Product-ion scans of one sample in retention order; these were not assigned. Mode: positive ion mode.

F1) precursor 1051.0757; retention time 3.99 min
Ion m/z,Int.
337.255,10
462.267,100
463.269,27
464.275,13
480.276,81
481.278,23
482.273,8
498.288,84
499.294,24
500.288,8
516.300,55
517.308,20
518.307,4
533.316,4
538.281,39
539.281,11
554.263,6
1031.597,30
1032.599,19
1033.537,9
1033.599,12
1034.531,7

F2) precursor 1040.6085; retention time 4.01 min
Ion m/z,Int.
337.251,7
462.266,95
463.269,35
464.267,15
480.277,85
481.282,28
482.283,12
498.288,100
499.288,36
500.291,17
516.298,70
517.297,18
518.298,9
520.266,10
533.327,8
538.280,86
539.282,23
540.286,10
1031.597,78
1032.597,44
1033.595,19
1034.595,7

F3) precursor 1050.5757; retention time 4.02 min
Ion m/z,Int.
337.257,5
462.266,100
463.268,25
464.271,8
480.277,79
481.281,22
482.286,7
498.287,72
499.292,23
500.284,7
516.299,51
517.300,15
518.304,6
533.324,7
538.279,32
539.282,8
1031.596,28
1032.604,15
1033.501,8
1033.541,8
1033.597,11
1034.520,5

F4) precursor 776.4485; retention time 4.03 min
Ion m/z,Int.
319.241,3
337.251,16
338.255,5
462.265,100
463.268,30
464.267,9
480.276,44
481.280,14
482.278,4
498.287,27
499.290,9
516.297,10
517.301,3

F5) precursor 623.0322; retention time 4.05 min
Ion m/z,Int.
125.992,4
287.947,5
289.941,6
291.936,4
331.951,12
333.949,5
351.960,8
353.953,5
393.970,20
395.966,5
413.975,13
415.971,15
455.987,22
457.984,6
475.993,21
477.988,37
478.986,5
540.006,100
541.008,11
558.017,37
559.019,5
623.031,97

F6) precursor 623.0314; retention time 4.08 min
Ion m/z,Int.
289.941,7
290.926,4
291.939,5
329.957,4
331.953,11
333.949,4
351.960,9
353.956,7
373.962,4
393.969,23
395.965,4
413.975,13
415.972,14
455.987,19
457.978,5
475.994,22
477.988,34
478.988,4
540.005,95
541.006,12
558.017,32
623.031,100

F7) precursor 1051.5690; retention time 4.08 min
Ion m/z,Int.
337.254,8
462.265,100
463.272,29
464.266,8
480.277,99
481.283,25
482.273,10
498.189,7
498.287,82
499.287,22
500.289,9
516.300,61
517.298,16
518.307,6
533.324,8
534.324,6
538.279,52
539.283,12
1031.592,32
1032.603,22
1033.516,6
1033.599,13

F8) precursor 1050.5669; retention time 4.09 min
Ion m/z,Int.
337.249,8
462.265,88
463.269,24
464.262,7
480.278,93
481.279,30
482.272,10
498.288,100
499.290,27
500.287,9
516.189,4
516.295,68
517.299,23
518.299,7
520.272,5
533.322,7
538.280,30
539.282,8
984.637,4
1031.594,31
1032.604,17
1033.598,10

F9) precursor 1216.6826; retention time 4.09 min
Ion m/z,Int.
337.252,7
462.265,79
463.271,20
464.275,11
480.200,9
480.277,100
481.277,30
482.278,12
483.286,4
498.287,92
499.293,33
500.285,11
516.297,50
517.304,18
518.302,7
538.288,6
1013.585,5
1031.585,31
1032.523,7
1032.602,22
1033.597,10
1034.586,7

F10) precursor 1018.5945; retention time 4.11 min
Ion m/z,Int.
337.251,10
338.254,3
462.266,66
463.270,23
464.280,100
465.283,30
466.281,8
480.276,45
481.278,14
482.289,20
483.289,7
498.287,25
499.289,8
500.297,7
516.298,7

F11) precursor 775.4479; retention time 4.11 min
Ion m/z,Int.
201.164,3
208.065,3
337.254,7
338.258,3
339.259,3
385.305,5
403.318,3
462.268,31
463.263,7
464.155,3
464.280,100
465.282,29
466.280,12
480.277,18
481.287,4
482.290,16
483.280,6
498.288,6
499.293,4
500.300,5
518.206,12
538.288,3

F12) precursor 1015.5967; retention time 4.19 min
Ion m/z,Int.
337.251,12
338.254,4
462.266,88
463.268,26
464.281,100
465.283,30
466.286,8
480.276,40
481.280,12
482.290,23
483.295,7
498.286,21
499.291,6
500.301,17
501.307,5
516.297,7
522.284,9
523.290,4

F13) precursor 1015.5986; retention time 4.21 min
Ion m/z,Int.
337.250,10
339.263,4
462.265,71
463.269,24
464.280,100
465.286,32
466.281,9
480.276,33
481.278,9
482.289,21
483.294,7
498.285,18
499.291,5
500.303,20
501.306,6
516.297,6
522.284,10
523.287,3

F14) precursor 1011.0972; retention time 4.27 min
Ion m/z,Int.
462.265,26
463.266,3
464.280,100
465.285,26
466.285,9
480.277,20
482.293,52
483.295,12
484.295,4
498.288,19
499.292,4
500.302,80
501.305,25
502.302,9
504.268,4
516.298,10
522.285,46
523.287,13
524.286,5
999.607,12
1000.608,7
1001.611,4

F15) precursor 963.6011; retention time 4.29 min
Ion m/z,Int.
335.234,11
339.266,5
353.242,4
410.263,9
428.277,17
429.283,5
446.286,29
447.292,7
464.282,100
465.286,32
466.285,9
482.296,11
483.295,4
500.307,7

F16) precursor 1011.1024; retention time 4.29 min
Ion m/z,Int.
462.268,25
463.270,4
464.281,100
465.283,30
466.278,7
480.277,23
482.292,56
483.295,14
484.294,4
498.285,18
499.289,3
500.303,89
501.307,26
502.310,9
504.274,5
516.299,11
522.285,55
523.287,16
524.288,7
999.603,16
1000.616,10
1001.599,5

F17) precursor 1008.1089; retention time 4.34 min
Ion m/z,Int.
462.267,6
464.282,100
465.285,38
466.283,21
467.284,14
468.289,5
480.277,6
482.292,50
483.294,18
484.294,10
485.297,5
498.285,5
500.303,90
501.306,33
502.300,13
503.308,10
504.285,6
516.298,4
522.285,51
523.289,14
999.604,17
1000.611,9

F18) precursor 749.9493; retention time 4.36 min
Ion m/z,Int.
339.266,5
464.281,100
465.284,29
466.281,8
482.292,17
483.296,6
500.301,17
501.305,5

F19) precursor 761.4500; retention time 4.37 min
Ion m/z,Int.
339.266,6
397.266,7
462.263,5
464.281,100
465.284,35
466.283,11
480.277,3
482.292,13
483.299,5
486.267,7
500.304,13
501.304,5
504.278,23
505.277,9
522.285,67
523.289,24
524.291,7

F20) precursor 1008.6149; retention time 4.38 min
Ion m/z,Int.
462.267,6
464.282,100
465.288,34
466.283,15
467.282,7
480.277,6
482.292,46
483.297,15
484.291,6
498.285,7
500.303,92
501.306,28
502.307,12
503.306,4
504.276,5
516.297,4
522.285,61
523.291,19
524.286,7
999.607,19
1000.610,12
1001.616,5

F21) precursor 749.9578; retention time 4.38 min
Ion m/z,Int.
339.267,4
464.281,100
465.285,31
466.280,9
482.293,18
483.296,5
500.303,16
501.307,5

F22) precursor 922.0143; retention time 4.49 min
Ion m/z,Int.
175.114,4
184.062,4
184.074,5
208.056,4
321.258,3
339.259,9
353.241,3
385.240,4
421.271,4
425.222,3
464.275,84
465.281,21
466.290,5
482.247,4
482.285,17
483.258,4
483.298,3
484.279,4
500.306,12
501.292,6
522.279,4
922.015,100

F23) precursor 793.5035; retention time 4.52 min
Ion m/z,Int.
121.066,5
191.141,11
208.169,10
276.197,5
294.205,100
295.208,19

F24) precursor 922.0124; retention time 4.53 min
Ion m/z,Int.
126.014,1
184.020,1
184.068,3
208.052,1
215.176,1
321.261,1
339.264,3
371.261,2
420.236,1
430.282,1
464.194,2
464.277,28
465.287,7
466.280,2
480.274,1
482.285,6
483.285,2
500.306,2
565.943,1
677.978,2
789.993,3
922.014,100

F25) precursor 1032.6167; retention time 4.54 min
Ion m/z,Int.
337.247,3
412.272,5
464.280,100
465.281,28
466.279,10
482.228,5
482.294,28
483.298,7
484.295,3
500.304,30
501.309,10
502.312,4
965.490,3

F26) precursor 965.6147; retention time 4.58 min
Ion m/z,Int.
319.241,4
337.251,20
338.254,5
339.264,4
412.282,100
413.286,30
414.290,4
430.293,67
431.296,19
432.301,3
448.303,22
449.307,7
464.281,78
465.284,22
466.311,25
467.317,7
482.292,15
483.296,4
500.302,11
501.306,3

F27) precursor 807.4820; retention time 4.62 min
Ion m/z,Int.
100.035,8
135.082,5
149.092,7
184.072,16
290.173,39
291.171,7
294.203,4
308.185,100
309.191,18
339.265,15
340.261,4
341.211,5
341.244,15
342.244,5
354.155,4
359.254,12
412.299,10
464.279,77
465.291,25
466.285,6
482.296,8
483.306,5

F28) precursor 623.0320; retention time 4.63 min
Ion m/z,Int.
287.946,4
289.942,9
290.927,6
331.952,13
333.948,5
351.959,10
353.957,6
373.963,5
393.971,23
395.964,5
413.976,17
415.970,16
455.985,20
457.982,7
475.993,25
477.988,41
478.985,6
540.005,100
541.011,12
558.015,36
559.020,5
623.032,98

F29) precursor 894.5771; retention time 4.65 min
Ion m/z,Int.
184.075,4
339.265,6
464.280,100
465.287,28
466.278,5
482.292,14
483.297,4
500.305,10
501.295,4

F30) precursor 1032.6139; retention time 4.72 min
Ion m/z,Int.
464.282,100
465.286,30
466.282,8
482.292,24
483.298,8
500.302,28
501.306,8

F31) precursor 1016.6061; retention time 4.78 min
Ion m/z,Int.
337.251,8
339.265,4
412.282,3
462.264,49
463.268,13
464.282,100
465.284,28
466.283,10
480.277,21
481.281,6
482.290,23
483.299,9
498.287,10
499.280,4
500.302,20
501.305,9
504.274,4
516.300,6
522.285,12

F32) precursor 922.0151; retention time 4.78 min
Ion m/z,Int.
104.108,2
184.073,8
187.110,2
211.144,1
335.254,2
337.242,2
356.293,2
399.328,1
412.268,2
420.246,2
462.276,2
464.286,15
465.291,5
466.289,2
482.295,3
492.291,1
522.276,2
538.253,2
571.257,2
790.027,3
906.553,1
922.015,100

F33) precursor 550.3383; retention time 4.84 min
Ion m/z,Int.
104.108,6
159.113,6
184.074,55
201.166,5
213.164,6
253.199,10
255.211,6
302.148,8
320.161,7
363.305,12
364.305,5
381.313,100
382.318,27
383.319,5
399.325,81
400.221,10
400.328,26
417.331,25
418.231,6
418.338,5
461.272,10
479.284,14

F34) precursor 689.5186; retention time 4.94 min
Ion m/z,Int.
109.101,5
133.102,5
135.115,9
149.133,9
155.143,4
159.116,13
161.135,5
173.117,5
177.126,13
184.071,6
189.110,6
195.136,31
201.164,6
209.153,17
213.149,9
227.163,100
228.168,10
277.215,16
295.229,7
309.230,5
367.241,10
407.325,5

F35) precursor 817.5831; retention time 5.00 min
Ion m/z,Int.
184.074,59
187.151,21
227.163,16
233.157,11
295.228,11
337.250,17
355.260,100
356.265,19
367.183,16
367.242,70
368.249,24
373.276,30
407.233,10
458.230,12
469.231,11
470.283,19
471.269,14
472.296,16
473.233,13
475.199,18
475.277,26
476.274,14

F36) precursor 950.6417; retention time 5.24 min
Ion m/z,Int.
126.022,4
341.282,7
413.303,18
414.307,5
431.313,18
432.315,5
466.296,100
467.300,28
468.298,8
484.361,14
485.366,5

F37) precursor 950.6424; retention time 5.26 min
Ion m/z,Int.
126.022,5
323.272,3
341.281,8
412.284,4
413.304,14
414.307,5
431.314,11
432.319,3
466.296,100
467.300,29
468.297,8
482.291,4
484.309,5
484.361,6

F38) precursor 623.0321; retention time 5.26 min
Ion m/z,Int.
184.073,5
269.936,5
289.942,7
291.938,5
329.956,5
331.950,10
351.959,9
352.948,4
373.965,5
393.969,20
395.968,5
413.975,14
415.973,14
455.988,18
457.977,5
475.995,22
477.989,39
478.990,6
540.005,100
541.006,12
558.015,31
623.032,96

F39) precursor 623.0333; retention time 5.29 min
Ion m/z,Int.
184.070,8
187.147,5
289.940,7
291.936,5
331.955,11
351.959,8
353.952,5
373.970,5
393.969,22
409.342,5
413.975,13
415.971,14
455.988,18
457.986,6
475.993,21
477.990,35
478.982,6
540.005,100
541.008,14
558.017,29
559.016,6
623.032,97

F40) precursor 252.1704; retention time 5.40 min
Ion m/z,Int.
104.108,7
124.984,3
125.002,5
130.996,4
136.065,3
136.935,4
148.086,3
167.025,4
172.955,5
180.961,3
184.074,30
190.961,13
192.150,100
193.152,11
198.969,6
216.978,10
228.983,4

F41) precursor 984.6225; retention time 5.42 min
Ion m/z,Int.
104.107,8
184.073,21
450.298,5
468.306,100
469.310,23
470.313,4

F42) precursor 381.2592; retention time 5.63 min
Ion m/z,Int.
95.053,3
96.092,3
98.980,4
109.105,5
125.002,12
133.104,3
135.114,4
147.081,6
169.104,4
173.137,3
184.073,87
185.074,10
189.106,3
196.121,5
214.148,4
223.131,5
281.166,4
319.260,4
344.230,10
362.252,4
379.243,4
381.257,100

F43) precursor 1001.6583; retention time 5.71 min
Ion m/z,Int.
104.108,7
184.073,100
185.073,5
381.264,5
457.232,3
482.222,3
482.324,19
483.326,5
494.323,12
500.275,5
504.308,7
508.342,6
516.310,5
520.336,19
521.339,6

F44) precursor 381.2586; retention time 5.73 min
Ion m/z,Int.
125.001,9
154.123,4
184.072,100
185.076,6
215.127,3
379.241,4
381.259,68

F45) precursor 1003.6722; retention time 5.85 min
Ion m/z,Int.
104.107,13
184.073,100
185.075,5
490.332,3
496.338,47
497.339,13
508.338,55
509.342,14
518.319,6
520.337,3
1003.673,6

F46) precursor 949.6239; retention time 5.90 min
Ion m/z,Int.
104.107,11
184.072,27
478.328,6
496.337,100
497.340,26
498.344,4

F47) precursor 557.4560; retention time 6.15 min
Ion m/z,Int.
100.115,7
104.108,13
105.067,9
109.089,10
119.084,10
125.001,7
131.090,7
143.077,11
145.098,14
147.112,7
159.115,13
163.150,8
173.136,11
175.148,7
176.150,7
184.033,15
184.071,100
185.076,16
197.133,11
245.226,8
265.210,15
521.415,7

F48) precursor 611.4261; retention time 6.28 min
Ion m/z,Int.
184.073,95
185.078,9
317.207,100
318.210,15
319.211,4

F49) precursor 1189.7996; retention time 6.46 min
Ion m/z,Int.
104.106,11
184.073,78
185.074,5
506.348,4
524.369,100
525.372,25
526.372,5
546.348,9
664.418,4
665.442,5
666.431,56
667.437,17
668.423,7
1189.808,18

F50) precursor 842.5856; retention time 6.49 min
Ion m/z,Int.
104.107,26
146.981,4
184.073,17
487.277,77
488.279,18
489.283,3
546.350,100
547.354,28
548.358,5

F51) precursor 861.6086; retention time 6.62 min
Ion m/z,Int.
184.073,100
185.078,6
546.353,4
660.536,5
675.481,8
676.492,4
678.544,52
679.540,22
680.550,6
801.493,4
802.533,40
803.540,17
804.544,6
859.547,3
861.607,28

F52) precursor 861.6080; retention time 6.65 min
Ion m/z,Int.
184.073,100
185.077,8
660.528,3
675.470,4
676.471,3
677.494,5
678.541,24
679.544,9
799.470,4
801.476,4
802.533,16
803.524,6
804.553,3
861.609,15

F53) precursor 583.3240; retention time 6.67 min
Ion m/z,Int.
95.080,3
98.985,15
109.101,5
137.061,3
155.010,100
156.014,5
170.158,4
176.134,3
184.072,55
267.265,6
317.065,6
341.300,33
342.304,7
388.303,13
389.307,6
421.275,3
448.330,7
449.326,5

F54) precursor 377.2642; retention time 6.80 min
Ion m/z,Int.
97.068,2
98.100,3
112.052,2
125.000,4
131.084,5
133.105,5
163.110,3
180.138,5
184.074,11
199.110,3
200.105,2
237.157,2
263.160,3
328.154,2
335.221,18
343.164,5
344.154,3
359.304,2
362.234,3
375.261,6
375.338,3
377.263,100

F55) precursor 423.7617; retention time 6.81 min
Ion m/z,Int.
124.998,5
163.017,11
184.072,100
185.072,6
229.072,9
240.093,3
247.085,26
287.111,4
351.183,13
352.186,4
369.193,23
370.196,5
387.204,21
388.205,5
419.252,7

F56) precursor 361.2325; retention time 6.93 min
Ion m/z,Int.
95.083,3
105.069,3
109.104,6
119.048,2
126.067,5
132.091,3
143.089,4
157.107,4
184.073,17
206.046,3
209.117,3
217.092,2
253.121,2
259.065,4
292.308,2
321.173,3
337.206,3
359.236,5
361.234,100

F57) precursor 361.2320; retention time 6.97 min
Ion m/z,Int.
107.079,2
112.079,2
126.069,3
135.078,2
135.118,2
139.074,2
146.056,2
167.084,2
176.911,2
181.047,1
184.072,5
187.134,1
230.997,1
277.084,2
294.314,1
317.185,4
335.184,5
336.198,2
359.191,2
359.274,2
359.341,2
361.233,100

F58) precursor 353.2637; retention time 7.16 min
Ion m/z,Int.
95.079,4
98.988,4
119.083,6
124.998,19
143.090,4
151.113,4
157.110,4
167.026,6
168.091,4
169.077,7
184.073,100
185.077,9
240.098,5
249.135,6
313.198,6
331.192,4

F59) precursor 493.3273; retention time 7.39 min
Ion m/z,Int.
104.107,12
125.000,4
184.073,79
313.273,3
493.327,100

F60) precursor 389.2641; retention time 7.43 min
Ion m/z,Int.
95.090,3
125.004,3
162.129,4
167.059,2
170.091,3
175.147,3
178.038,3
184.071,29
194.123,3
196.073,2
233.049,3
257.991,2
286.170,3
304.194,3
347.220,31
348.187,3
348.222,4
349.227,6
361.217,2
387.241,2
387.384,3
389.265,100

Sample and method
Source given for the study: animalia
Acquired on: maXis
Preparation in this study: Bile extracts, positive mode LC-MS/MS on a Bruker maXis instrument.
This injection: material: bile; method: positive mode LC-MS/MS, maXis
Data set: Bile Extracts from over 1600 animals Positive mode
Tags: Bile Acids, Animals, Bile Salts
Accession: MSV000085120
